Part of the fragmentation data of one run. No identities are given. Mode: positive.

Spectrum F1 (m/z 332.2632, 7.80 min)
peak_mz	95.0958	101.9434	105.0687	130.9995	133.1005	135.1182	146.9898	161.9605	178.1561	184.1157	189.0013	195.1067	197.1273	210.0982	217.1960	223.1761	225.0360	227.0458	227.8984	229.0536	254.9138	265.9813	307.1097	308.2268	310.1690	313.2711	330.2213	330.2769
Intensity	12	13	24	13	12	12	23	12	11	15	20	11	11	15	14	14	12	12	12	13	12	12	12	13	12	21	14	100

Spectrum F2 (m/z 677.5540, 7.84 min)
peak_mz	182.0794	189.0497	211.0282	226.2130	287.1446	317.1805	318.1837	318.2399	320.2397	334.2706	336.2484	337.2514	363.1859	363.2445	364.2810	365.2818	366.2712	367.2324	375.2491	378.2924	411.2126	444.3466	582.4755	618.3810	674.4151	674.5878	675.4081	675.5851
Intensity	16	8	8	11	9	9	9	22	12	9	92	24	10	11	100	21	10	17	9	12	8	8	16	10	9	18	14	13

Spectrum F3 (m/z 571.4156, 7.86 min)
peak_mz	150.1265	244.1660	263.1246	279.2232	296.2568	299.1958	315.1774	317.1791	318.1804	318.2405	319.1851	319.2451	320.2871	332.1257	335.1890	336.1845	336.2593	337.1249	340.2558	350.2268	365.1599	516.3308	531.4250	551.3929	554.3882	569.3427	569.3915	571.4211
Intensity	6	7	6	6	7	12	10	100	21	12	8	7	8	7	38	12	11	7	10	6	7	7	7	9	7	10	21	8

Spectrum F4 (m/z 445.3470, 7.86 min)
peak_mz	78.0802	95.0919	101.0693	149.0592	151.1166	158.1888	175.0778	203.1642	215.1422	221.1386	255.7666	264.0702	297.2644	318.2411	319.2469	336.2455	344.2654	348.2687	372.2794	388.2734	407.2719	414.7726	442.2683	442.3034	443.2779	443.3389	443.5423	445.3405
Intensity	11	10	9	10	9	10	11	9	9	9	10	9	18	43	16	20	9	11	10	10	10	10	10	15	11	20	10	100

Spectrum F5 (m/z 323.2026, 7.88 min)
peak_mz	55.0053	74.0311	81.0536	97.0914	112.8549	123.1166	142.0887	159.1990	163.1456	172.1093	175.1039	179.1804	209.1849	215.1128	216.7567	216.9293	231.9908	251.1562	261.2219	266.2217	285.2646	304.9965	306.2386	307.2557	311.1954	320.1999	320.2592	321.2553
Intensity	7	9	7	7	7	8	8	8	8	7	7	9	8	6	8	8	10	15	7	11	6	6	9	8	7	6	38	100

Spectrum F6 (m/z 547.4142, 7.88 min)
peak_mz	57.0265	68.9102	223.1658	229.1109	263.1595	266.0691	278.1198	293.1761	294.1769	295.1866	297.1664	311.1885	312.1862	313.1909	315.1946	318.2375	319.2435	329.1978	332.2504	333.2070	334.2809	503.3348	527.4093	544.3057	544.3546	545.2659	545.3626	545.4150
Intensity	8	8	10	8	22	9	8	58	15	9	13	100	20	10	7	14	9	33	16	11	9	8	14	9	19	9	23	38

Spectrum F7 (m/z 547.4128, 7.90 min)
peak_mz	147.0429	197.1917	222.1042	233.0773	247.9964	263.1624	293.1771	294.1814	295.1746	296.2149	299.1997	302.2238	311.1878	312.1946	318.2392	319.2410	323.1948	329.1945	330.2032	332.2573	334.2665	336.2436	347.2661	451.2875	530.3705	544.3036	545.3604	545.4100
Intensity	9	8	8	9	9	41	80	29	11	9	9	10	100	17	14	14	10	15	19	19	12	17	9	12	11	10	19	43

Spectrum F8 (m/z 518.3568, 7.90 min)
peak_mz	125.1010	130.1597	137.0559	149.1379	175.1091	180.1005	182.0779	192.1009	219.1026	223.0543	223.0929	262.1733	283.1614	293.1870	296.2544	299.2029	311.1795	322.2353	334.2286	336.2511	341.9388	456.3965	479.3704	500.3641	501.3870	515.3812	516.3345	516.3806
Intensity	24	24	25	26	25	31	26	25	33	24	29	25	25	42	48	30	27	38	25	46	31	32	31	40	30	44	100	31

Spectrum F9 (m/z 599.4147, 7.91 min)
peak_mz	190.1187	216.1210	218.1163	231.0672	238.1852	269.7729	286.1628	289.1350	297.2607	299.1932	303.1998	318.1805	323.1950	324.2014	335.1919	337.1968	343.1953	344.1830	345.2025	347.1971	348.2058	349.2130	459.7573	596.2188	596.3651	596.4247	597.2154	597.3901
Intensity	13	9	18	9	9	12	9	13	10	10	10	13	100	29	11	9	26	10	12	25	11	22	10	34	8	9	15	11

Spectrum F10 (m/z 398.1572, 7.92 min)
peak_mz	95.0860	107.0888	111.1216	145.0995	147.0816	154.0929	155.1125	175.1488	201.1609	219.2012	241.1679	251.1721	266.0731	271.1183	292.1360	293.1811	299.8123	311.1953	318.1685	332.2996	345.7253	352.2091	357.2093	364.4070	365.3248	379.3065	385.7701	396.1513
Intensity	6	6	7	6	6	6	6	6	6	6	6	6	6	6	6	8	6	9	6	7	7	6	6	7	6	7	6	100

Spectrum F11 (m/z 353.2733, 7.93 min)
peak_mz	113.0664	127.1305	140.0781	170.9940	172.1224	172.9904	182.0880	185.0121	189.0089	193.0220	198.9901	200.9981	212.1633	214.0197	214.0459	235.0657	239.1633	241.0350	268.3172	273.1539	279.1133	311.1644	312.1705	320.7167	326.8763	331.1545	350.2215	351.2365
Intensity	33	30	32	30	45	35	33	30	32	42	30	34	32	33	35	30	43	31	37	39	36	50	39	44	34	44	41	100

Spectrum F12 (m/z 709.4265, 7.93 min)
peak_mz	177.0880	183.0669	188.1207	191.1684	227.9167	297.3122	303.2080	307.1519	318.2397	320.2600	332.2585	333.2582	335.2574	336.0926	336.2510	337.2551	396.1483	398.1457	398.2729	399.1484	402.3025	404.3018	413.2548	706.4595	707.4094	709.4276
Intensity	4	4	4	4	4	4	4	4	5	6	18	8	4	5	100	29	21	26	5	9	4	4	4	6	5	11

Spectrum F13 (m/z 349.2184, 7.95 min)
peak_mz	106.0758	106.9817	131.0013	132.0855	135.0480	137.0979	174.2202	174.9908	177.1377	181.0663	199.0463	213.0454	215.0429	216.0539	223.1615	231.1793	239.1607	239.2370	251.2280	261.2445	312.1107	313.2756	318.2408	326.7180	327.1699	335.2775	347.1952	347.2487
Intensity	48	44	42	71	50	41	49	59	44	47	47	41	42	42	43	46	100	44	46	46	54	59	46	44	43	44	70	46

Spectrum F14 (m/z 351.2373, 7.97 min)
peak_mz	116.1299	137.0977	152.0981	156.1153	159.8147	170.9867	172.1117	177.1237	198.9925	205.1942	210.0002	210.1098	221.1470	223.1523	226.2160	238.8736	239.1661	259.1158	278.0997	290.7188	293.1877	317.0132	328.1581	336.2504	345.2328	346.4098	349.2176	349.2688
Intensity	68	68	80	74	74	77	77	82	75	72	77	86	80	72	74	68	78	69	72	97	71	86	71	71	69	71	85	100

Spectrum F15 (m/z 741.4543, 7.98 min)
peak_mz	176.1878	296.2590	318.2414	332.2553	336.2489	337.2542	348.2513	349.2514	350.2637	368.2000	369.2999	373.1906	413.2511	416.2871	426.2517	427.2260	428.1745	429.2486	430.1761	430.2871	431.1757	431.3058	439.2932	446.3187	548.4264	638.3607	739.3951	739.5024
Intensity	7	8	8	13	100	46	20	7	7	7	11	7	13	8	10	10	19	13	42	9	7	10	7	7	7	7	7	6

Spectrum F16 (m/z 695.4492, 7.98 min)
peak_mz	147.9807	167.0606	182.0824	191.1433	248.0902	296.2569	305.2118	336.2491	337.2540	343.2352	364.2758	367.1952	368.1971	368.2478	369.1967	369.2857	371.1776	383.2856	388.2958	389.7002	396.1476	413.2704	414.2734	415.2989	552.2969	692.4228	693.3307	693.4503
Intensity	5	5	6	5	5	13	5	11	9	5	7	100	31	5	7	8	6	7	7	5	6	8	7	5	6	5	6	5

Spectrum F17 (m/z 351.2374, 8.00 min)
peak_mz	95.0800	99.0445	105.0022	116.0570	139.0739	169.0083	172.1080	181.0643	209.1422	210.1818	217.1049	221.1121	228.0666	255.1107	261.2270	300.2633	307.2665	309.1558	311.1440	325.9879	327.1588	330.1981	333.2429	334.3073	336.2903	348.2481	349.2385	349.2721
Intensity	58	57	52	61	64	51	55	55	53	53	57	100	54	57	71	54	58	51	51	66	52	52	57	87	52	52	66	90

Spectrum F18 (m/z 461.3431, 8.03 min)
peak_mz	98.9774	142.0876	162.0908	164.0700	165.1015	168.1001	170.1491	220.1379	255.2419	267.1690	269.7800	296.2595	312.6740	315.2303	318.2372	319.2433	324.2374	332.7573	336.2422	361.1664	386.1108	389.3320	413.3150	428.3190	446.1998	459.2778	459.3288	461.3370
Intensity	5	5	13	5	5	8	5	6	8	16	5	7	6	6	6	6	6	5	7	5	5	5	5	7	5	7	9	100

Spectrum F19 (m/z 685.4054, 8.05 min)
peak_mz	80.0304	109.0691	165.0199	166.9018	182.0744	237.2225	241.1160	297.2719	298.1956	308.2226	311.2157	336.2509	337.2589	362.2776	364.2713	369.2979	370.2988	371.2965	372.3003	373.2131	375.2405	375.3084	404.3155	483.5553	627.4734	669.4514	682.3851	683.4515
Intensity	14	12	15	15	12	12	12	12	12	12	13	41	14	16	12	100	18	17	15	28	17	18	15	12	13	12	16	16

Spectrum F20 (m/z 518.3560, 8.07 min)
peak_mz	136.0679	165.0701	191.1413	193.1192	214.1949	219.1029	223.1352	223.9476	235.0999	248.0943	251.1663	270.0942	287.1860	304.2853	318.2405	322.2294	334.2332	336.2547	401.3101	405.0385	431.4505	439.2618	442.3535	477.3475	501.3420	511.7311	516.3461	516.4098
Intensity	33	35	34	33	34	48	44	37	35	35	42	36	35	34	100	44	37	34	36	39	34	37	36	41	35	35	78	37

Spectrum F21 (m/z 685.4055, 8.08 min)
peak_mz	158.9711	194.9851	228.1306	229.1207	229.1659	253.1321	263.9284	304.0874	305.1450	311.2612	318.2392	324.2866	335.1945	336.2498	343.1480	345.1676	349.2088	369.2912	371.3074	403.2940	488.2624	524.8523	610.4605	640.4188	655.2684	682.3969	682.4550	683.3950
Intensity	36	31	36	32	33	35	33	32	39	52	79	33	32	100	39	48	50	66	42	34	38	33	32	40	32	34	40	38

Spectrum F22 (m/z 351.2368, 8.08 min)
peak_mz	133.0987	161.0000	174.9859	175.1597	191.8849	193.1220	199.1479	227.1007	231.1344	237.7561	241.9448	243.0606	247.1485	274.1850	279.2303	283.8688	307.1061	316.6849	319.7594	327.1599	329.1588	334.2977	348.2842	349.2110
Intensity	4	5	5	4	4	4	5	5	5	4	4	4	4	4	5	5	4	4	4	7	7	5	4	100

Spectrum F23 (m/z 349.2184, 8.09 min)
peak_mz	105.0741	108.0903	135.0483	149.0971	151.0913	155.0831	169.0996	181.0641	200.1180	208.0042	210.7804	218.0776	222.1286	225.0778	234.1092	239.1695	259.2097	276.2883	288.1940	290.1807	290.8897	313.2764	320.1795	326.2334	327.1724	333.2807	347.1875	347.2451
Intensity	68	47	54	46	58	56	51	47	49	48	52	56	51	82	58	58	70	84	62	52	52	52	52	66	51	48	58	100

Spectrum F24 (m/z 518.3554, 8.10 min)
peak_mz	114.9815	120.0884	142.0852	147.0048	163.1181	163.9937	186.0632	191.1854	192.1111	207.1039	223.0919	240.0821	263.1615	264.1386	276.2387	296.2604	318.2373	332.1626	339.2220	365.3926	445.2874	461.4374	472.3342	506.2981	515.3721	516.3275	516.3640	518.3504
Intensity	9	7	8	7	7	6	6	6	7	6	10	6	6	7	7	7	9	6	10	7	7	6	6	6	9	10	26	100

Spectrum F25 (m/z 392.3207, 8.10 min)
peak_mz	95.0513	96.0454	135.0807	142.0973	149.0232	154.1254	180.0558	222.9005	222.9391	224.8450	225.0719	226.1568	226.2168	226.2671	227.2260	228.2148	268.1712	275.1779	281.8271	302.1540	318.2508	319.2266	347.2043	362.2693	373.2561	375.2351	389.2736	390.2980
Intensity	10	8	7	8	41	8	8	8	8	7	9	9	100	7	19	10	10	8	7	9	13	16	10	29	8	11	8	22

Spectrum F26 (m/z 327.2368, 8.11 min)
peak_mz	110.1045	111.0798	121.1009	134.1085	148.1192	163.1459	186.0711	201.1618	213.1533	213.1852	227.1125	240.2327	247.1811	248.2101	257.1118	260.7209	265.3268	267.1323	269.2149	269.7213	286.3149	299.0551	301.8286	305.2996	311.2343	317.2480	325.2068	325.2717
Intensity	5	4	4	5	4	4	4	6	5	5	5	5	5	5	5	4	5	5	5	5	6	6	4	6	5	7	8	100

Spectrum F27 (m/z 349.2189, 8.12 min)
peak_mz	108.0177	115.1244	121.1002	131.0857	156.1406	159.1165	160.1097	167.8594	170.1647	175.1411	181.0666	183.0645	184.1648	197.1279	212.0245	215.9313	231.0919	235.7715	239.1507	253.2459	262.7203	288.2478	306.2535	307.2745	318.2910	335.2379	347.1594	347.1925
Intensity	71	60	73	75	59	76	88	60	59	59	73	61	71	60	61	59	60	63	92	59	72	100	72	76	61	60	73	59

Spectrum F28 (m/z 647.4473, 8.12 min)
peak_mz	332.2539	336.2519	337.2525	343.1945	344.1965	361.2027
Intensity	4	100	16	31	6	6

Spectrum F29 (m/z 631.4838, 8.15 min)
peak_mz	318.2400	325.2708	326.2706	327.2290	328.2322	329.2360	336.2501	337.2523	345.2400	349.2113
Intensity	10	14	5	100	23	4	30	6	14	7

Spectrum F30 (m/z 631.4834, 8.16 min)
peak_mz	221.1528	296.2553	297.2606	318.2423	319.2437	320.2528	325.2076	325.2681	326.2739	327.2305	328.2324	329.2339	332.2502	333.2699	334.2552	334.2807	336.2517	337.2551	345.2371	349.2113	350.2137	628.4335
Intensity	5	7	4	21	6	5	5	13	5	100	20	7	5	4	4	7	54	23	12	13	9	5

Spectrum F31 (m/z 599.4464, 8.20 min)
peak_mz	318.2373	319.1955	337.2038	597.3421
Intensity	4	19	21	100

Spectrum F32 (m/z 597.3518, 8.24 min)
peak_mz	139.0645	168.0910	187.0382	206.2075	232.0663	259.0886	271.1506	284.2934	285.2878	296.2469	297.3011	309.2974	311.2790	312.2905	315.1519	317.2064	318.2389	319.1861	319.2361	337.2055	409.1809	420.3146	475.2958	485.2073	525.9907	528.2936	587.0834	594.4408
Intensity	11	12	12	11	14	11	11	29	11	17	11	11	13	24	11	12	100	20	13	38	11	11	19	14	11	12	11	12

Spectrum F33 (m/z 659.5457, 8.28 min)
peak_mz	142.0853	324.2889	325.2896	336.2502	337.2531	338.2586	346.2706	347.2736	375.2242	376.2366	376.3223
Intensity	6	70	16	100	21	6	86	22	6	8	5

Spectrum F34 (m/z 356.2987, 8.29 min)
peak_mz	82.9240	103.0556	117.8564	145.1017	147.1152	150.0067	160.0714	163.1505	179.1776	201.0699	221.1795	221.2210	233.1257	246.1130	247.0849	267.1477	267.2258	274.1774	305.2677	311.2986	329.7535	331.2996	336.3396	337.2404	353.9475	354.2134	354.3265	354.3745
Intensity	85	64	97	100	69	66	64	85	87	93	67	58	67	82	91	64	64	61	64	60	70	81	84	60	75	64	88	63

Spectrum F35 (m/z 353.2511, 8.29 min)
peak_mz	122.1006	123.1196	129.0765	137.1234	143.0901	144.0034	163.1429	172.1117	193.1627	197.1273	211.1553	219.0300	221.0434	221.1884	228.1989	261.0479	267.1640	275.2692	283.1338	311.1546	313.2998	331.7406	333.2799	335.2843	336.3148	350.2728	351.2218	351.2804
Intensity	35	53	35	23	25	24	27	30	27	29	37	24	25	35	30	23	25	31	33	33	23	35	31	35	45	28	100	42

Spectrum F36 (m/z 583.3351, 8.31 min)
peak_mz	97.8874	173.0192	174.1388	182.0612	207.1520	228.1481	263.1274	275.1970	296.2598	297.2579	298.2712	305.2532	306.2790	339.2761	346.2694	347.2776	348.2882	350.2286	358.3085	382.2912	388.1818	422.2773	423.3278	432.3098	446.3380	502.1809	580.3999	581.3578
Intensity	54	39	42	42	45	43	80	45	97	66	64	42	100	47	65	39	42	42	42	39	41	39	40	43	48	42	53	57

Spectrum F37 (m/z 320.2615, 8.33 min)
peak_mz	97.0464	98.0962	111.1132	119.0892	121.0957	142.0870	144.0920	149.1356	162.1355	180.1089	196.1508	197.1528	213.1297	237.1208	251.1987	257.0125	259.1002	265.1255	274.7450	276.7179	282.2910	299.1735	300.8781	305.2505	308.2028	317.9995	318.2438	320.2571
Intensity	19	18	17	16	15	61	14	15	16	14	13	14	15	17	29	16	16	14	17	13	15	16	15	13	18	14	100	94

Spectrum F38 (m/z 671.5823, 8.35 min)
peak_mz	346.2718	347.2745	348.2874	349.2901
Intensity	100	22	89	19

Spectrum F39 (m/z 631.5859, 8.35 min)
peak_mz	346.2711	347.2740	348.2873	349.2904
Intensity	36	12	100	20

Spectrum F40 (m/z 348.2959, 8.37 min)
peak_mz	306.2754	346.2713
Intensity	6	100

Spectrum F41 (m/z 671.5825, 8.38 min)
peak_mz	346.2714	347.2747	348.2861	349.2893
Intensity	100	20	58	13

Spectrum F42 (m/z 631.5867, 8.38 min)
peak_mz	306.2735	336.2517	337.2510	346.2704	347.2719	348.2862	349.2112	349.2892	350.2945
Intensity	7	10	4	86	28	100	5	34	5

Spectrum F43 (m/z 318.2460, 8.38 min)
peak_mz	107.0679	107.0885	142.0777	175.1589	181.0177	195.1176	221.1084	239.1608	246.1472	258.2673	269.2661	278.9099	294.6785	304.3603	307.1722	310.3651	316.3188
Intensity	63	93	86	80	76	92	61	93	76	81	59	69	93	63	100	68	63

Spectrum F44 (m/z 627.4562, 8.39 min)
peak_mz	306.2726	325.2120	336.2555	346.2709	347.2729	348.2858	625.4521
Intensity	5	4	5	100	21	40	4

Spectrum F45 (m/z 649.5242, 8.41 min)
peak_mz	142.0852	296.2597	317.2074	318.2375	322.2501	324.2888	325.2124	325.2895	326.2981	336.2485	337.2505	338.2571	346.2706	348.2868	349.2780	365.2880	647.4882
Intensity	5	4	4	7	5	39	5	11	9	100	20	7	18	16	4	4	6

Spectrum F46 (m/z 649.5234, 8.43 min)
peak_mz	109.0997	142.0861	172.1899	173.1313	221.1525	243.0780	251.1981	284.2900	296.2579	318.2407	324.2894	325.2025	325.2916	327.3012	335.3022	336.1615	336.2490	337.2509	339.2606	346.2671	347.2708	348.2825	349.2106	364.2445	364.2841	597.3845	635.4920	647.4359
Intensity	5	7	5	5	7	5	7	7	7	8	81	7	26	7	5	9	100	27	5	22	7	5	6	5	9	5	6	7

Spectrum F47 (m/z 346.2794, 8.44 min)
peak_mz	80.9138	119.0889	129.1647	133.1074	159.1461	161.8693	164.0669	172.1300	173.0556	216.0711	222.2256	249.1288	253.8472	264.1052	264.2378	268.0691	281.1314	283.9448	299.1609	306.0955	306.2760	307.1758	307.2766	318.1906	323.0299	327.2321	330.2633	343.7331
Intensity	11	11	12	13	11	11	11	11	12	11	11	11	13	13	12	11	11	11	11	12	100	11	29	13	12	11	11	16

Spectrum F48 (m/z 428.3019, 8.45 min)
peak_mz	95.0490	163.1505	197.7733	205.0602	214.0747	226.9453	234.1174	271.2424	273.0613	298.2768	301.2157	302.2393	334.2792	346.2810	347.2655	347.2929	348.2812	358.2589	360.2129	382.1544	383.1432	387.2916	389.3034	398.1650	398.7331	420.8615	424.2407	425.2710
Intensity	35	41	31	38	30	28	35	29	30	38	34	30	29	28	36	38	100	34	29	33	38	40	29	29	41	34	30	29

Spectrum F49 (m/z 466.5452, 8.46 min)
peak_mz	63.9028	130.1187	156.1401	172.1187	175.1353	185.1216	227.1328	251.2064	269.1194	270.0147	284.2903	289.8067	291.2518	297.2706	302.2081	305.2187	320.9800	334.2469	345.2726	361.2108	364.2849	416.2686	420.2507	423.1616	446.3584	447.3609	451.3379	464.3240
Intensity	48	47	91	52	69	49	47	53	52	48	51	48	49	47	50	49	46	49	52	56	52	49	93	100	54	75	49	46

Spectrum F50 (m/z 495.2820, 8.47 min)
peak_mz	89.9785	105.0724	135.0842	137.9940	143.0639	149.0576	156.1376	157.0274	158.0284	174.0073	195.0733	200.9261	214.1446	220.1271	228.1431	229.1198	239.9575	270.3117	289.1024	318.2463	321.2190	322.2757	328.7352	334.2975	384.1434	385.3123	454.1879	493.3375
Intensity	25	25	38	25	25	24	23	56	23	24	27	33	24	24	33	24	23	30	25	38	24	24	30	24	23	24	23	100

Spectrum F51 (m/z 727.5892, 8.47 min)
peak_mz	318.2441	336.2508	346.2714	347.2747	348.2868	349.2927	404.2933	405.2981
Intensity	5	10	100	23	28	11	39	10

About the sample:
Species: Cyanobacteria
Acquired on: maXis
Method: maXis instrument
Study: Cyanobacterial collection Plate31
Keywords: cyanobacteria
